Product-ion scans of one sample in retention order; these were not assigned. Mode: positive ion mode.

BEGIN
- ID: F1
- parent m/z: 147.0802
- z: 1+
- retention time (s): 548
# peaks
• 59.009 → 11;
• 68.982 → 100;
• 70.975 → 9;
• 72.934 → 6;
• 84.959 → 58;
• 86.954 → 10;
• 86.993 → 44;
• 88.997 → 6;
• 100.931 → 16;
• 114.988 → 45;
• 115.026 → 2;
• 128.059 → 13;
• 128.969 → 12;
• 129.069 → 30;
• 147.080 → 23
END

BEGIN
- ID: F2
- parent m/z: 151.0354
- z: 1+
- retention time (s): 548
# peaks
• 59.006 → 5;
• 68.982 → 5;
• 73.002 → 8;
• 76.925 → 13;
• 77.036 → 4;
• 81.068 → 9;
• 84.960 → 10;
• 86.955 → 6;
• 86.965 → 5;
• 88.998 → 51;
• 90.902 → 6;
• 90.932 → 4;
• 98.972 → 4;
• 100.953 → 6;
• 103.015 → 100;
• 105.005 → 8;
• 106.987 → 12;
• 119.011 → 12;
• 122.948 → 3;
• 123.040 → 3;
• 132.958 → 4;
• 133.025 → 50
END

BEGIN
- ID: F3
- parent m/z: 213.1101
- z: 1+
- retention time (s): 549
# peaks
• 84.960 → 100;
• 100.955 → 20;
• 133.002 → 14;
• 134.936 → 12;
• 134.972 → 36;
• 139.004 → 18;
• 148.870 → 14;
• 152.999 → 22;
• 162.903 → 19;
• 162.964 → 30;
• 163.015 → 82;
• 163.041 → 8;
• 164.977 → 12;
• 166.925 → 21;
• 176.888 → 21;
• 177.027 → 33;
• 180.950 → 38;
• 181.068 → 54;
• 182.915 → 25;
• 195.034 → 52;
• 195.097 → 40;
• 213.109 → 20
END

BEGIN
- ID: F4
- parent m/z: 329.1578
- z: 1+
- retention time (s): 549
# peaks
• 83.012 → 68;
• 95.047 → 83;
• 103.041 → 28;
• 121.063 → 34;
• 155.069 → 24;
• 179.071 → 49;
• 181.079 → 32;
• 182.089 → 34;
• 183.062 → 61;
• 197.078 → 75;
• 237.856 → 38;
• 247.007 → 27;
• 255.120 → 52;
• 260.895 → 34;
• 264.967 → 31;
• 265.039 → 58;
• 278.961 → 25;
• 283.073 → 54;
• 292.915 → 54;
• 297.135 → 40;
• 300.836 → 23;
• 329.154 → 100
END

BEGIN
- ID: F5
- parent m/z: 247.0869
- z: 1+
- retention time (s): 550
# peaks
• 56.966 → 5;
• 84.960 → 50;
• 84.996 → 12;
• 86.954 → 12;
• 87.099 → 9;
• 114.090 → 8;
• 129.021 → 41;
• 131.932 → 8;
• 136.992 → 20;
• 140.918 → 17;
• 170.931 → 11;
• 173.047 → 33;
• 175.025 → 3;
• 178.975 → 9;
• 182.968 → 5;
• 187.993 → 12;
• 196.983 → 10;
• 197.038 → 8;
• 211.003 → 18;
• 214.916 → 16;
• 220.126 → 6;
• 247.088 → 100
END

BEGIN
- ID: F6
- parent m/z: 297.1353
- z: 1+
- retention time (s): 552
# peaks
• 84.958 → 55;
• 97.101 → 46;
• 100.109 → 26;
• 115.075 → 22;
• 153.014 → 49;
• 167.105 → 25;
• 193.121 → 23;
• 195.098 → 23;
• 206.915 → 56;
• 217.942 → 43;
• 228.957 → 25;
• 237.108 → 100;
• 243.098 → 33;
• 249.089 → 25;
• 250.908 → 21;
• 258.902 → 22;
• 258.947 → 41;
• 259.109 → 26;
• 260.976 → 33;
• 261.056 → 19;
• 265.140 → 34;
• 268.983 → 48
END

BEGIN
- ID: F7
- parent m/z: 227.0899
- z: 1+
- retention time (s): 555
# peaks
• 83.049 → 16;
• 84.960 → 100;
• 84.993 → 5;
• 100.077 → 6;
• 109.101 → 21;
• 123.068 → 37;
• 137.033 → 11;
• 148.956 → 21;
• 149.048 → 3;
• 162.934 → 5;
• 167.056 → 11;
• 176.962 → 6;
• 177.030 → 19;
• 177.055 → 3;
• 178.913 → 16;
• 190.922 → 23;
• 190.941 → 10;
• 191.876 → 6;
• 208.913 → 12;
• 210.156 → 3
END

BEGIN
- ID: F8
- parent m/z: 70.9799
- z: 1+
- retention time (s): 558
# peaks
• 63.539 → 26;
• 70.981 → 100
END

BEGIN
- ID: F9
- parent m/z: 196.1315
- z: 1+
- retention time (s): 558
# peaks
• 75.994 → 5;
• 82.981 → 27;
• 84.960 → 43;
• 84.985 → 3;
• 136.932 → 56;
• 149.958 → 80;
• 149.984 → 8;
• 151.006 → 7;
• 154.887 → 33;
• 168.919 → 24;
• 168.941 → 5;
• 177.983 → 54;
• 196.132 → 100
END

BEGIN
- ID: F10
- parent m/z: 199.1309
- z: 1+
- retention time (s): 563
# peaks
• 84.957 → 12;
• 95.084 → 5;
• 135.017 → 2;
• 138.920 → 14;
• 138.983 → 1;
• 152.909 → 4;
• 166.959 → 9;
• 168.979 → 4;
• 181.053 → 16;
• 181.090 → 1;
• 199.130 → 100
END

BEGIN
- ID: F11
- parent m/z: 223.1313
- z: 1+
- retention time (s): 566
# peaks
• 57.046 → 8;
• 84.960 → 100;
• 92.981 → 34;
• 95.008 → 59;
• 105.030 → 30;
• 111.909 → 20;
• 139.008 → 24;
• 146.930 → 12;
• 147.928 → 23;
• 164.945 → 6;
• 172.935 → 32;
• 172.963 → 26;
• 176.984 → 23;
• 179.892 → 26;
• 187.045 → 2;
• 188.860 → 9;
• 189.037 → 15;
• 189.904 → 56;
• 190.963 → 8;
• 191.103 → 43;
• 191.131 → 4;
• 205.039 → 27
END

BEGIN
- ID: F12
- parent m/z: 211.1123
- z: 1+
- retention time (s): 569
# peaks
• 56.963 → 21;
• 69.068 → 52;
• 84.960 → 100;
• 105.032 → 30;
• 121.064 → 43;
• 130.993 → 8;
• 134.911 → 27;
• 134.942 → 3;
• 148.954 → 72;
• 155.000 → 18;
• 160.993 → 6;
• 178.922 → 8;
• 178.970 → 28;
• 180.989 → 82;
• 181.039 → 4;
• 192.937 → 6;
• 211.112 → 90
END

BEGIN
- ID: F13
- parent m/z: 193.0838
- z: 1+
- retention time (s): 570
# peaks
• 56.962 → 30;
• 67.056 → 29;
• 67.068 → 25;
• 68.983 → 12;
• 69.068 → 26;
• 84.948 → 14;
• 84.959 → 100;
• 84.982 → 7;
• 91.055 → 35;
• 116.972 → 23;
• 120.019 → 4;
• 134.941 → 34;
• 135.042 → 21;
• 147.002 → 24;
• 147.035 → 15;
• 149.081 → 20;
• 159.045 → 8;
• 160.937 → 13;
• 160.992 → 13;
• 161.005 → 5;
• 162.932 → 16;
• 174.952 → 21
END

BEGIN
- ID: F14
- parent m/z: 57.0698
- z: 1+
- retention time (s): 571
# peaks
• 55.054 → 61;
• 57.071 → 100
END

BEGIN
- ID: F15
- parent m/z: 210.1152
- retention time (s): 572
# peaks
• 177.042 → 8;
• 178.041 → 4;
• 178.091 → 4;
• 178.990 → 13;
• 179.017 → 2;
• 179.039 → 1;
• 210.114 → 100
END

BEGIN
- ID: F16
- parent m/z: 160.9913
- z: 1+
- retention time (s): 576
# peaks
• 56.963 → 12;
• 57.070 → 4;
• 68.983 → 9;
• 70.982 → 10;
• 84.961 → 8;
• 85.025 → 7;
• 104.923 → 3;
• 104.995 → 9;
• 109.027 → 13;
• 109.047 → 10;
• 116.945 → 3;
• 116.961 → 5;
• 117.002 → 100;
• 128.951 → 4;
• 160.990 → 33
END

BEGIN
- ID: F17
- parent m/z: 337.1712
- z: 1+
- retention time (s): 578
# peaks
• 67.015 → 8;
• 89.059 → 7;
• 133.088 → 5;
• 144.077 → 7;
• 145.020 → 4;
• 162.115 → 4;
• 174.073 → 4;
• 194.907 → 5;
• 196.085 → 6;
• 218.099 → 9;
• 240.106 → 3;
• 245.078 → 2;
• 249.123 → 4;
• 262.124 → 12;
• 277.090 → 3;
• 284.137 → 3;
• 293.142 → 4;
• 305.111 → 2;
• 315.158 → 18;
• 318.955 → 3;
• 321.126 → 4;
• 337.171 → 100
END

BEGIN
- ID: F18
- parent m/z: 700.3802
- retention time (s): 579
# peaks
• 79.051 → 5;
• 190.079 → 2;
• 207.100 → 3;
• 317.176 → 4;
• 409.240 → 2;
• 538.824 → 2;
• 544.520 → 3;
• 644.794 → 6;
• 653.548 → 2;
• 656.051 → 6;
• 692.117 → 3;
• 692.624 → 7;
• 697.255 → 7;
• 697.618 → 7;
• 698.138 → 7;
• 698.263 → 2;
• 698.386 → 6;
• 698.711 → 2;
• 698.835 → 13;
• 700.381 → 100
END

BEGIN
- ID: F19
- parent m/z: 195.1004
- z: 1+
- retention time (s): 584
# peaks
• 64.979 → 18;
• 84.960 → 100;
• 98.988 → 29;
• 99.008 → 2;
• 116.928 → 31;
• 116.976 → 2;
• 118.946 → 9;
• 119.009 → 15;
• 130.946 → 19;
• 147.020 → 29;
• 148.960 → 32;
• 148.972 → 26;
• 148.993 → 7;
• 162.910 → 18;
• 176.950 → 4;
• 195.101 → 83
END

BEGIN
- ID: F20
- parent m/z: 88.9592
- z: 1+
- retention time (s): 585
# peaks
• 50.972 → 100;
• 50.997 → 6;
• 55.932 → 17;
• 56.941 → 63;
• 57.069 → 75;
• 59.007 → 90;
• 59.030 → 7;
• 60.986 → 93;
• 61.028 → 70;
• 71.930 → 82;
• 72.933 → 10;
• 86.951 → 46
END

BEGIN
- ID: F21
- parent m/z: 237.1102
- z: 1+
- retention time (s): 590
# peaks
• 83.019 → 42;
• 84.959 → 73;
• 113.026 → 28;
• 120.082 → 18;
• 127.976 → 84;
• 129.013 → 47;
• 130.882 → 19;
• 160.900 → 41;
• 160.971 → 13;
• 172.940 → 55;
• 174.985 → 71;
• 176.958 → 59;
• 190.939 → 79;
• 192.943 → 100;
• 204.893 → 24;
• 204.984 → 34;
• 205.956 → 44;
• 206.984 → 38;
• 218.883 → 11;
• 218.933 → 52;
• 219.816 → 14;
• 237.114 → 11
END

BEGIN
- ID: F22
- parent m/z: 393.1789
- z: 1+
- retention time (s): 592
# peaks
• 95.082 → 6;
• 145.016 → 12;
• 189.042 → 21;
• 215.056 → 5;
• 231.054 → 5;
• 233.069 → 74;
• 234.073 → 14;
• 259.088 → 22;
• 277.096 → 48;
• 282.124 → 11;
• 303.112 → 5;
• 303.895 → 8;
• 304.133 → 15;
• 317.141 → 8;
• 324.853 → 4;
• 326.149 → 6;
• 326.651 → 6;
• 337.169 → 5;
• 348.165 → 51;
• 348.662 → 16;
• 370.177 → 100;
• 370.676 → 33
END

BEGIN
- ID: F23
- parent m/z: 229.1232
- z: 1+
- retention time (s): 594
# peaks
• 84.959 → 4;
• 98.974 → 12;
• 136.932 → 17;
• 164.896 → 20;
• 171.938 → 21;
• 178.974 → 4;
• 183.079 → 3;
• 184.939 → 10;
• 185.111 → 5;
• 196.848 → 9;
• 196.988 → 12;
• 229.123 → 100
END

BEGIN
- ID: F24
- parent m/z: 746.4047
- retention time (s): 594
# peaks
• 152.079 → 2;
• 287.163 → 1;
• 727.573 → 3;
• 733.582 → 6;
• 737.325 → 5;
• 737.418 → 2;
• 741.911 → 6;
• 743.060 → 1;
• 743.680 → 1;
• 743.781 → 1;
• 743.835 → 1;
• 744.402 → 1;
• 744.485 → 3;
• 744.678 → 6;
• 744.753 → 7;
• 744.881 → 1;
• 746.405 → 100
END

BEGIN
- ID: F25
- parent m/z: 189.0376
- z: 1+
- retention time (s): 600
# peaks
• 55.054 → 41;
• 56.963 → 43;
• 102.000 → 6;
• 110.974 → 59;
• 129.008 → 20;
• 139.052 → 50;
• 152.896 → 22;
• 154.919 → 100;
• 156.961 → 24
END

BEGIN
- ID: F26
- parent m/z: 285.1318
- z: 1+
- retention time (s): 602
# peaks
• 69.033 → 6;
• 71.049 → 13;
• 83.047 → 7;
• 84.961 → 21;
• 84.995 → 1;
• 95.086 → 7;
• 161.094 → 2;
• 169.034 → 4;
• 192.993 → 3;
• 204.928 → 5;
• 207.064 → 7;
• 221.080 → 3;
• 226.901 → 10;
• 228.910 → 5;
• 228.931 → 2;
• 234.901 → 7;
• 234.953 → 6;
• 235.018 → 7;
• 252.904 → 3;
• 252.976 → 12;
• 285.132 → 100
END

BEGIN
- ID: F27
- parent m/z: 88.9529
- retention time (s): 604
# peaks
• 56.940 → 4;
• 57.074 → 6;
• 59.028 → 4;
• 60.949 → 6;
• 60.986 → 7;
• 88.954 → 100
END

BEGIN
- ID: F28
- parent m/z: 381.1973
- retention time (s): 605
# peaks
• 215.059 → 1;
• 373.210 → 5;
• 373.716 → 2;
• 381.198 → 100
END

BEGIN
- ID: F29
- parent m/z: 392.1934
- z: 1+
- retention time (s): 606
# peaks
• 80.054 → 29;
• 86.094 → 14;
• 89.061 → 64;
• 100.110 → 17;
• 133.098 → 29;
• 145.019 → 13;
• 175.042 → 14;
• 189.045 → 56;
• 233.071 → 23;
• 236.006 → 33;
• 277.099 → 15;
• 278.095 → 34;
• 303.114 → 57;
• 310.026 → 29;
• 321.122 → 23;
• 328.035 → 15;
• 347.132 → 32;
• 348.163 → 37;
• 370.177 → 45;
• 375.203 → 19;
• 376.191 → 26;
• 392.189 → 100
END

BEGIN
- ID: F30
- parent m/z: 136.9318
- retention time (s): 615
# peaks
• 88.999 → 10;
• 90.949 → 6;
• 104.992 → 8;
• 106.971 → 11;
• 107.000 → 9;
• 116.988 → 3;
• 118.921 → 4;
• 118.988 → 6;
• 119.008 → 12;
• 127.986 → 18;
• 128.028 → 1;
• 130.983 → 2;
• 136.931 → 100
END

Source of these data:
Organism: Mus musculus
Instrument: 6545 Q-TOF LC/MS
Study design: Bronchoalveolar lavage fluid from mice with or without induced acute respiratory distress syndrome was analysed by untargeted metabolomics. ARDS mice were treated with engineered extracellular vesicles carrying IL-10 or IL-4, and compared with sham-treated and LPS-only mice and with healthy controls.
Material: bronchoalveolar lavage fluid
Latitude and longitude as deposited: 40.00 N, 83.02 W
Extract: chloroform-methanol-water (1:3:1)
Treatment: IL-4 engineered extracellular vesicles
Health: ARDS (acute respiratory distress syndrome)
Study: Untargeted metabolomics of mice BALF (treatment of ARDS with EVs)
